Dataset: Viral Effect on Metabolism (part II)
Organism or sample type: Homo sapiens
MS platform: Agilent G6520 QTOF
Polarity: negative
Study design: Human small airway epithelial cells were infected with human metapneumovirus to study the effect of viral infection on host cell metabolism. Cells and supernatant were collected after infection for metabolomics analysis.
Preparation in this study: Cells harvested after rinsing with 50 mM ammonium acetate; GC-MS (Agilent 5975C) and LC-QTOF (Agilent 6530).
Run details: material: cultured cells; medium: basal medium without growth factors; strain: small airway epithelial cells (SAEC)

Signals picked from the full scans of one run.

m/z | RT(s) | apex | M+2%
235.047 | 893 | 1.2e3 | -
488.285 | 895 | 2.4e3 | -
294.181 | 895 | 1.6e3 | -
366.228 | 895 | 1.2e3 | -
262.076 | 896 | 2.4e3 | -
211.065 | 896 | 1.3e3 | -
292.892 | 896 | 1.2e3 | -
420.253 | 897 | 1.9e3 | -
178.985 | 897 | 1.9e3 | -
263.107 | 897 | 1.8e3 | -
457.290 | 897 | 1.7e3 | -
492.319 | 897 | 1.5e3 | -
650.421 | 898 | 1.6e3 | -
311.174 | 898 | 1.3e3 | -
474.273 | 899 | 2.1e3 | -
499.287 | 899 | 1.4e3 | -
431.253 | 899 | 1.3e3 | -
593.338 | 899 | 1.2e3 | -
541.296 | 899 | 1.2e3 | -
488.962 | 900 | 1.7e3 | -
369.101 | 900 | 1.7e3 | -
501.273 | 900 | 1.6e3 | -
446.262 | 901 | 1.7e3 | -
309.087 | 901 | 1.7e3 | -
380.976 | 902 | 1.8e3 | -
444.250 | 902 | 1.8e3 | -
359.204 | 902 | 1.3e3 | -
545.287 | 902 | 1.2e3 | -
485.268 | 902 | 1.2e3 | -
617.371 | 902 | 1.2e3 | -
392.243 | 903 | 1.9e3 | -
210.973 | 903 | 1.4e3 | -
557.327 | 903 | 1.2e3 | -
345.010 | 904 | 1.7e3 | -
210.919 | 904 | 1.4e3 | -
530.300 | 904 | 1.3e3 | -
419.267 | 905 | 2.3e3 | -
180.995 | 905 | 1.7e3 | -
502.250 | 905 | 1.4e3 | -
438.965 | 907 | 1.9e3 | -
259.225 | 907 | 1.8e3 | -
491.290 | 907 | 1.7e3 | -
375.184 | 907 | 1.7e3 | -
566.309 | 907 | 1.2e3 | -
420.256 | 908 | 1.8e3 | -
235.111 | 908 | 1.7e3 | -
235.181 | 908 | 1.6e3 | -
361.188 | 908 | 1.5e3 | -
537.331 | 908 | 1.5e3 | -
566.316 | 908 | 1.2e3 | -
230.989 | 909 | 2.0e3 | -
254.023 | 909 | 2.0e3 | -
255.023 | 909 | 1.7e3 | -
195.036 | 910 | 2.2e3 | -
286.049 | 910 | 1.9e3 | -
221.033 | 910 | 1.9e3 | -
471.268 | 910 | 1.8e3 | -
464.292 | 910 | 1.5e3 | -
429.258 | 910 | 1.3e3 | -
503.276 | 911 | 1.8e3 | -
361.191 | 911 | 1.8e3 | -
490.290 | 911 | 1.6e3 | -
436.283 | 912 | 1.8e3 | -
491.282 | 912 | 1.5e3 | -
383.123 | 912 | 1.4e3 | -
369.103 | 912 | 1.4e3 | -
277.059 | 913 | 1.9e3 | -
297.201 | 913 | 1.8e3 | -
699.428 | 913 | 1.3e3 | -
451.303 | 913 | 1.2e3 | -
254.026 | 914 | 2.0e3 | -
263.039 | 914 | 1.8e3 | -
505.282 | 914 | 1.2e3 | -
306.153 | 914 | 1.2e3 | -
289.123 | 914 | 1.2e3 | -
309.090 | 915 | 1.8e3 | -
286.104 | 915 | 1.5e3 | -
617.366 | 915 | 1.2e3 | -
186.975 | 916 | 1.8e3 | -
538.324 | 916 | 1.5e3 | -
491.290 | 916 | 1.3e3 | -
574.313 | 916 | 1.2e3 | -
566.318 | 916 | 1.2e3 | -
636.355 | 916 | 1.2e3 | -
584.333 | 916 | 1.2e3 | -
474.281 | 917 | 2.0e3 | -
455.275 | 917 | 1.2e3 | -
345.089 | 918 | 2.0e3 | -
474.272 | 918 | 2.0e3 | -
270.938 | 918 | 1.2e3 | -
341.030 | 918 | 1.2e3 | -
330.997 | 919 | 2.1e3 | -
280.984 | 919 | 2.1e3 | -
377.191 | 919 | 1.5e3 | -
663.362 | 919 | 1.4e3 | -
610.349 | 919 | 1.3e3 | -
502.253 | 919 | 1.2e3 | -
409.271 | 920 | 1.6e3 | -
299.220 | 920 | 1.2e3 | -
351.013 | 921 | 2.2e3 | -
